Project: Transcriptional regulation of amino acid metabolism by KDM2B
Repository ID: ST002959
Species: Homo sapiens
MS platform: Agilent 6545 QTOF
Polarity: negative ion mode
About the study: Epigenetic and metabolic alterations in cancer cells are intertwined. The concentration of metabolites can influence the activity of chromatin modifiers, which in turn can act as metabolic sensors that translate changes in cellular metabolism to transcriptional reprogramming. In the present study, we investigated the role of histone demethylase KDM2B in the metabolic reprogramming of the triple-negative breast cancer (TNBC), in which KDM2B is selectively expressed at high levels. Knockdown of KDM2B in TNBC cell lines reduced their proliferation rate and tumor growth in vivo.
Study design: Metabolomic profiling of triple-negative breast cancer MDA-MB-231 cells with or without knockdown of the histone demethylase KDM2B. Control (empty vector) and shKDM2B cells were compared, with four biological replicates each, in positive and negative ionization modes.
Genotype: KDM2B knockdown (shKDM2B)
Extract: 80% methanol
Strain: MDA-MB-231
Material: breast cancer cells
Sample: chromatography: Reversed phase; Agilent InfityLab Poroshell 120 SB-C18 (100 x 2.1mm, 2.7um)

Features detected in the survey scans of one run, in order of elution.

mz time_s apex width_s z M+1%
233.155 5 7.9e4 9 1 17
207.836 7 1.6e5 16 - -
207.836 24 1.3e5 6 - -
151.060 31 4.1e4 21 - -
151.060 42 4.1e4 14 - -
207.931 43 1.3e5 38 - -
162.985 46 6.7e4 45 - -
146.937 49 1.6e5 54 - -
178.977 57 3.3e5 4 - -
206.972 57 2.4e5 3 - -
409.267 57 8.4e4 6 1 26
352.209 58 1.9e5 6 1 15
626.266 58 1.4e5 6 1 28
222.984 58 6.7e4 4 - -
634.246 58 5.7e4 6 1 31
342.180 58 5.7e4 5 1 13
644.276 58 3.3e5 7 1 29
174.045 58 8.5e4 50 - -
209.028 58 3.7e4 3 - -
140.917 59 6.2e4 3 - -
152.977 59 5.3e4 3 - -
320.887 59 4.1e4 5 - -
138.920 60 8.0e4 4 - -
259.048 60 5.1e4 5 - -
420.185 60 3.8e4 3 - -
146.960 61 3.5e5 5 - -
234.977 61 3.2e5 4 - -
170.832 61 3.1e5 4 - -
168.835 61 2.4e5 4 - -
532.875 61 2.3e5 3 - -
178.948 61 2.1e5 3 - -
166.923 61 2.1e5 5 - -
275.957 61 1.7e5 3 - -
172.829 61 1.5e5 4 1 13
154.932 61 1.4e5 4 - -
200.919 61 1.3e5 4 - -
189.989 61 1.2e5 4 - -
434.872 61 1.0e5 3 - -
292.930 61 9.3e4 3 - -
548.852 61 8.7e4 3 - -
348.958 61 7.6e4 3 - -
202.918 61 7.3e4 4 - -
186.973 61 7.1e4 4 - -
163.041 61 6.7e4 7 - -
328.880 61 6.6e4 4 - -
191.945 61 6.1e4 5 - -
322.941 61 5.6e4 3 - -
164.036 61 4.8e4 7 - -
122.951 61 4.5e4 4 - -
252.901 61 4.4e4 3 - -
393.889 61 4.2e4 2 - -
244.964 61 1.7e5 3 1 19
318.947 61 1.7e5 3 - -
312.903 61 1.6e5 3 1 18
276.954 61 1.1e5 3 - -
136.871 61 9.6e4 3 - -
156.929 61 7.5e4 4 - -
180.861 61 7.4e4 3 - -
442.861 61 5.9e4 3 - -
303.970 61 4.8e4 3 - -
406.909 61 4.0e4 3 - -
307.137 61 4.0e4 4 - -
606.877 62 2.5e5 3 - -
696.861 63 3.6e5 2 - -
324.964 63 2.6e5 2 - -
764.849 63 2.5e5 3 1 39
614.895 63 1.3e5 3 - -
680.883 63 3.2e5 3 - -
854.829 63 3.2e5 3 1 44
392.952 63 2.4e5 3 - -
710.865 63 2.1e5 3 - -
374.907 63 2.1e5 3 - -
376.969 63 2.0e5 3 - -
744.861 63 1.9e5 3 1 55
676.874 63 1.8e5 3 - -
510.881 63 1.7e5 3 - -
578.870 63 1.5e5 3 - -
240.994 63 1.5e5 3 - -
442.894 63 1.4e5 3 - -
394.891 63 9.7e4 3 - -
788.848 63 7.8e4 3 - -
619.882 64 3.6e5 3 - -
823.847 64 3.5e5 3 - -
686.896 64 3.5e5 3 - -
611.894 64 2.7e5 3 - -
906.841 64 2.7e5 3 - -
922.818 64 2.5e5 3 - -
748.371 64 2.1e5 3 2 125
444.957 64 1.9e5 3 - -
763.846 64 1.9e5 3 - -
884.846 64 1.7e5 3 - -
974.827 64 1.6e5 3 - -
812.849 64 1.6e5 3 - -
880.838 64 1.5e5 3 - -
790.353 64 1.5e5 3 - -
685.865 64 1.2e5 3 - -
646.858 64 1.1e5 4 - -
654.378 64 1.1e5 3 - -
530.867 64 1.1e5 4 - -
857.841 65 3.4e5 3 - -
